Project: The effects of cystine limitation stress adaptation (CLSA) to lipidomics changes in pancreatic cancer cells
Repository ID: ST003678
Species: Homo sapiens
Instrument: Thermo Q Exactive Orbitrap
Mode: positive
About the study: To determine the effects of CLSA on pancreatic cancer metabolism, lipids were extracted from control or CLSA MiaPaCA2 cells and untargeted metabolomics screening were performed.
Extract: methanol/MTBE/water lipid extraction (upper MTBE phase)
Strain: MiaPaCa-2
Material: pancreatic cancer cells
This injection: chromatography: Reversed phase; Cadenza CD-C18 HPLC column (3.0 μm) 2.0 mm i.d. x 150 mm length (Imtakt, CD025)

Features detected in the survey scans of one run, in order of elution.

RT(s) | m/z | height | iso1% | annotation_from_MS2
109 | 243.1830 | 1.9e7 | - |
112 | 226.9516 | 7.2e7 | - |
112 | 312.1529 | 2.5e7 | - |
112 | 316.2120 | 2.0e7 | 22 |
112 | 261.1310 | 1.9e7 | - |
112 | 305.1571 | 1.7e7 | - |
112 | 216.9228 | 1.7e7 | - |
112 | 202.1803 | 1.6e7 | - |
112 | 300.2017 | 1.2e7 | - |
112 | 344.2279 | 9.8e6 | - | C14H34NO8+
112 | 230.1864 | 9.8e6 | - | C11H24N3O2+
112 | 432.2807 | 8.8e6 | - |
112 | 256.1755 | 8.7e6 | - |
112 | 219.1130 | 8.2e6 | - |
112 | 217.1048 | 8.1e6 | - |
112 | 218.1865 | 7.6e6 | - | C10H24N3O2+
115 | 215.1257 | 8.4e6 | - |
115 | 316.1821 | 6.2e6 | - |
119 | 318.2793 | 6.4e6 | - |
125 | 404.2070 | 2.4e7 | 24 | C22H30NO6+
125 | 488.3011 | 1.6e7 | 29 | C28H42NO6+
125 | 239.1279 | 8.0e6 | - | C13H19O4+
129 | 257.1285 | 7.4e7 | 15 | C15H17N2O2+
129 | 477.3803 | 6.7e7 | 27 |
129 | 393.2861 | 6.6e7 | 22 |
129 | 463.3645 | 2.9e7 | 24 |
129 | 244.2272 | 1.3e7 | - | C14H30NO2+
129 | 376.2592 | 6.9e6 | 32 | C21H34N3O3+
129 | 435.3332 | 6.6e6 | - |
141 | 270.3155 | 7.5e6 | - | C18H40N+
141 | 404.2195 | 6.2e6 | 20 |
144 | 272.2220 | 8.1e6 | 17 | C15H30NO3+
144 | 316.2483 | 7.5e6 | 22 | C17H34NO4+
147 | 354.2850 | 2.5e7 | 20 | C17H40NO6+
150 | 256.2635 | 6.2e7 | 17 |
150 | 272.2584 | 4.3e7 | 20 | C16H34NO2+
150 | 244.2272 | 1.7e7 | 16 |
150 | 299.1755 | 8.5e6 | 23 |
152 | 304.2999 | 8.5e8 | 22 | C21H38N+
152 | 209.1901 | 1.3e7 | 21 | C14H25O+
